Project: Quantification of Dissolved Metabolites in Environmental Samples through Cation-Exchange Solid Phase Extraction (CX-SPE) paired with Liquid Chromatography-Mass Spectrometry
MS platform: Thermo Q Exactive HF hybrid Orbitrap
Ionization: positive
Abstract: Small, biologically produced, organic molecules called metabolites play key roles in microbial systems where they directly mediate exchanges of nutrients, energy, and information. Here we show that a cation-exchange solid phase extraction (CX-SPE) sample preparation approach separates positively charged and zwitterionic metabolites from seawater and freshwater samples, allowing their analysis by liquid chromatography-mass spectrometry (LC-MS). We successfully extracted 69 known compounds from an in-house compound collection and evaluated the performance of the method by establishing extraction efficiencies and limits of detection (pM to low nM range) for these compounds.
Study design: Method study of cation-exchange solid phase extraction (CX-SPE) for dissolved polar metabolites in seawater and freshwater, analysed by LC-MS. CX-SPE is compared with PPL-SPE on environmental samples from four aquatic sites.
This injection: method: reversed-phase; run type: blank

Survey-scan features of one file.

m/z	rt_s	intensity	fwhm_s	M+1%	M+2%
212.128	240	1.3e5	4	-	-
136.076	240	1.2e5	5	-	-
226.180	240	8.5e4	6	-	-
157.122	241	1.2e5	5	-	-
139.112	241	2.6e5	4	11	-
188.563	241	3.4e5	10	-	-
211.144	241	6.1e4	3	-	-
102.533	242	1.4e5	2	-	-
230.118	242	7.0e4	8	-	-
194.118	242	2.1e5	32	12	-
174.055	242	1.3e5	3	-	-
197.071	243	8.9e4	6	-	-
222.149	243	9.6e4	4	-	-
214.050	245	2.4e5	4	17	-
102.533	245	1.8e5	5	-	-
181.034	245	6.7e4	107	-	-
188.071	246	1.4e5	4	-	-
161.071	247	6.6e4	5	-	-
257.136	247	1.8e5	6	-	-
280.212	247	9.6e4	6	-	-
162.055	247	8.8e4	4	-	-
235.154	247	9.7e4	6	-	-
140.107	248	8.1e4	8	-	-
476.307	249	1.3e5	5	24	-
225.160	249	1.2e5	3	-	-
481.262	249	7.1e4	5	-	-
102.533	249	2.0e5	8	-	-
204.102	249	1.1e5	4	-	-
156.138	250	2.2e5	4	-	-
174.149	250	1.1e5	3	-	-
185.117	251	7.7e4	13	-	-
181.076	251	6.7e4	12	-	-
188.563	251	3.7e5	20	-	-
155.107	251	2.7e5	4	-	-
172.076	251	7.8e4	5	-	-
154.123	252	1.4e5	4	-	-
172.133	252	1.1e5	4	-	-
145.065	252	8.6e4	15	-	-
206.118	252	8.3e4	4	-	-
214.050	253	3.3e5	4	15	-
169.122	253	1.4e5	19	-	-
150.055	253	6.6e4	4	-	-
382.150	253	1.4e5	2	-	-
186.066	253	6.5e4	4	-	-
252.080	254	3.2e5	2	-	-
231.567	254	2.2e5	2	-	-
255.944	254	1.9e5	206	-	-
151.112	254	1.4e5	19	-	-
405.135	254	8.7e4	2	-	-
99.014	254	6.1e4	3	-	-
190.050	254	1.3e5	5	-	-
153.055	255	4.8e5	4	11	-
222.149	256	1.1e5	4	-	-
223.012	256	6.8e4	5	-	-
171.055	256	1.0e5	4	-	-
107.086	256	1.5e5	19	-	-
187.144	257	2.3e5	3	-	-
102.533	257	2.1e5	3	-	-
171.138	257	6.1e4	5	-	-
226.180	257	6.2e4	5	-	-
200.071	258	6.3e4	5	-	-
182.154	258	2.4e5	8	12	-
183.102	259	1.2e5	4	-	-
121.065	259	1.0e5	5	-	-
205.084	259	1.1e5	4	-	-
102.533	259	2.0e5	2	-	-
200.128	259	8.9e4	4	-	-
174.995	260	8.4e4	100	-	-
162.055	260	1.5e5	6	-	-
99.014	260	6.6e4	9	-	-
155.107	261	2.8e5	4	10	-
169.134	261	9.6e4	3	-	-
141.051	261	2.2e5	379	-	-
172.133	261	9.9e4	5	-	-
124.112	261	8.8e4	4	-	-
205.097	261	1.9e5	3	-	-
207.088	262	2.9e5	2	10	-
206.082	263	2.1e5	3	-	-
246.170	263	1.1e5	3	-	-
224.128	263	7.4e4	7	-	-
288.123	264	1.1e5	3	-	-
198.055	264	7.4e4	4	-	-
171.055	265	1.2e5	5	-	-
199.988	266	4.1e5	243	7	-
102.533	266	1.9e5	3	-	-
225.148	267	7.5e4	6	-	-
187.050	267	3.9e5	4	14	-
159.117	267	1.1e5	4	-	-
163.039	267	1.1e5	3	-	-
328.100	268	2.8e5	3	19	-
125.096	268	1.2e5	8	-	-
206.118	268	1.0e5	4	-	-
105.034	269	8.7e4	3	-	-
232.170	271	7.6e4	3	-	-
109.102	272	1.5e5	5	-	-
216.066	272	1.2e5	4	-	-
102.533	273	2.1e5	6	-	-
236.222	273	8.5e4	4	-	-
213.146	273	7.7e4	4	-	-
188.563	274	3.7e5	4	-	-
260.186	274	6.9e4	3	-	-
102.533	274	2.1e5	2	-	-
222.149	274	2.0e5	4	13	-
275.142	275	1.3e5	3	-	-
252.066	275	7.7e4	4	-	-
227.110	275	7.5e4	3	-	-
230.085	276	2.8e5	4	11	-
170.027	276	1.5e5	8	-	-
197.071	276	8.9e4	4	-	-
340.260	276	2.0e5	3	22	-
385.318	277	6.4e4	3	-	-
184.133	277	4.1e5	4	10	-
186.066	277	6.5e4	3	-	-
157.122	278	9.8e4	3	-	-
124.112	278	6.9e4	3	-	-
139.112	278	1.0e5	5	-	-
102.533	279	2.0e5	5	-	-
204.111	279	6.4e4	4	-	-
182.129	280	3.0e5	4	11	-
161.060	280	8.6e4	4	-	-
180.102	280	1.7e5	3	-	-
115.958	280	9.2e4	194	-	-
227.187	280	8.1e4	4	-	-
216.066	280	2.8e5	3	-	-
188.563	281	3.6e5	3	-	-
210.058	281	1.8e5	6	-	-
99.014	281	6.1e4	5	-	-
134.071	282	1.7e5	3	-	-
150.091	282	1.7e5	7	-	-
197.117	282	6.9e4	5	-	-
230.045	283	1.1e5	5	-	-
520.333	283	7.2e4	20	-	-
188.563	284	4.1e5	2	-	-
149.060	284	2.5e5	4	-	-
109.102	284	1.5e5	10	-	-
206.081	284	1.0e5	4	-	-
138.055	284	9.2e4	4	-	-
121.029	284	2.4e5	4	-	-
164.060	284	1.6e5	3	19	-
173.071	284	4.6e5	5	-	-
148.076	285	1.5e5	4	-	-
176.042	285	1.1e5	2	-	-
155.107	286	1.6e5	7	-	-
167.070	286	8.2e4	3	-	-
166.080	286	2.0e5	3	-	-
258.040	287	8.8e4	4	-	-
216.159	288	2.4e5	3	16	-
161.060	288	7.4e4	4	-	-
134.071	289	1.7e5	3	-	-
342.080	289	8.5e4	2	-	-
350.082	289	6.2e4	3	-	-
181.086	289	8.5e4	4	-	-
107.086	290	1.6e5	16	-	-
111.985	290	6.9e4	159	-	-
276.913	290	9.3e4	47	-	-
163.075	290	9.0e4	6	-	-
236.032	290	7.5e4	3	-	-
191.104	290	6.7e4	11	-	-
191.034	290	2.8e5	3	11	-
147.044	290	1.3e5	4	-	-
167.529	290	9.5e4	3	-	-
123.117	290	9.5e4	18	-	-
138.995	290	9.2e4	93	-	-
153.127	290	7.6e4	6	-	-
135.117	291	7.4e4	5	-	-
134.090	291	3.5e5	1	-	-
111.541	291	1.8e5	44	-	-
139.112	292	9.7e4	8	-	-
157.122	292	8.5e4	4	-	-
564.359	292	7.1e4	14	-	-
380.005	292	6.3e4	6	-	-
187.050	293	1.9e5	4	-	-
183.115	293	1.6e5	4	-	-
288.160	293	8.5e4	69	-	-
136.103	293	4.4e5	4	10	-
266.061	293	1.4e5	3	-	-
307.088	293	1.3e5	3	-	-
140.050	293	8.9e4	2	-	-
139.547	294	4.6e5	4	-	-
172.069	294	4.6e5	4	13	-
237.083	294	3.2e5	4	29	-
296.052	294	2.4e5	4	17	43
148.552	294	1.9e5	4	-	-
317.075	294	1.8e5	3	-	-
390.034	294	1.1e5	5	-	-
226.160	294	1.1e5	3	-	-
223.012	294	1.0e5	2	-	-
153.051	294	9.3e4	4	-	-
173.564	294	8.6e4	3	-	-
301.102	294	3.7e5	4	14	-
163.579	294	2.5e5	4	-	-
130.542	294	2.2e5	3	-	-
152.071	294	1.1e5	4	-	-
160.562	294	8.7e4	3	-	-
260.076	294	7.7e4	4	-	-
440.171	294	3.4e5	3	35	-
220.589	294	3.3e5	3	30	-
200.076	294	3.0e5	3	43	-
137.112	294	2.1e5	3	-	-
143.066	294	1.8e5	3	-	-
